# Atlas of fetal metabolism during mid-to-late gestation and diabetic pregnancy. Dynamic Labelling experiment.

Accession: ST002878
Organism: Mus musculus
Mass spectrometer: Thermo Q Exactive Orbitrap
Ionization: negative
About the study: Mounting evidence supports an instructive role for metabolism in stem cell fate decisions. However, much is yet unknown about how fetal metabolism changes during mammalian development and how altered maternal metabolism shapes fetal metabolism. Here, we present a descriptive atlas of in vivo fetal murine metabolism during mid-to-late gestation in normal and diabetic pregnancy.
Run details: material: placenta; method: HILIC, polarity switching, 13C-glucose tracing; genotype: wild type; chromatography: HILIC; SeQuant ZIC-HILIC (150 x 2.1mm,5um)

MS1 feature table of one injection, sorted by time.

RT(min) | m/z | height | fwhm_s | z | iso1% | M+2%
13.88 | 419.857 | 9.4e3 | 48 | - | - | -
13.88 | 125.059 | 9.1e3 | 69 | - | - | -
13.94 | 250.947 | 1.8e5 | 153 | - | - | -
13.94 | 167.943 | 9.2e3 | 48 | - | - | -
13.94 | 97.028 | 8.7e3 | 93 | - | - | -
14.00 | 208.934 | 9.6e4 | 48 | - | - | -
14.00 | 286.911 | 6.2e4 | 48 | - | - | -
14.00 | 210.930 | 4.2e4 | 45 | - | - | -
14.00 | 288.908 | 2.8e4 | 41 | - | - | -
14.00 | 332.895 | 2.6e4 | 120 | - | - | -
14.00 | 166.060 | 1.6e4 | 109 | - | - | -
14.00 | 370.851 | 1.5e4 | 110 | - | - | -
14.00 | 154.953 | 1.1e4 | 58 | - | - | -
14.00 | 95.984 | 9.9e3 | 104 | - | - | -
14.00 | 260.128 | 9.1e3 | 110 | - | - | -
14.05 | 187.096 | 2.0e4 | 363 | - | - | -
14.05 | 354.903 | 1.4e4 | 93 | - | - | -
14.05 | 268.901 | 1.1e4 | 31 | - | - | -
14.05 | 264.160 | 1.0e4 | 68 | - | - | -
14.05 | 209.933 | 9.2e3 | 31 | - | - | -
14.05 | 96.991 | 8.8e3 | 48 | - | - | -
14.11 | 316.881 | 1.9e4 | 124 | - | - | -
14.11 | 94.976 | 1.8e4 | 283 | - | - | -
14.11 | 166.046 | 1.4e4 | 124 | - | - | -
14.11 | 352.841 | 1.3e4 | 103 | - | - | -
14.11 | 417.179 | 1.0e4 | 41 | - | - | -
14.11 | 98.951 | 1.0e4 | 107 | - | - | -
14.17 | 251.946 | 1.9e4 | 117 | - | - | -
14.17 | 392.834 | 1.9e4 | 110 | - | - | -
14.17 | 393.861 | 1.6e4 | 107 | - | - | -
14.17 | 287.911 | 1.1e4 | 28 | - | - | -
14.22 | 154.958 | 1.4e5 | 167 | - | - | -
14.22 | 182.930 | 1.4e4 | 143 | - | - | -
14.22 | 214.925 | 1.2e4 | 100 | - | - | -
14.28 | 172.969 | 7.6e4 | 177 | - | - | -
14.28 | 436.826 | 4.5e4 | 120 | 1 | 30 | -
14.28 | 220.886 | 1.7e4 | 120 | - | - | -
14.28 | 547.954 | 1.1e4 | 93 | - | - | -
14.28 | 246.056 | 1.1e4 | 38 | - | - | -
14.28 | 536.784 | 1.0e4 | 90 | - | - | -
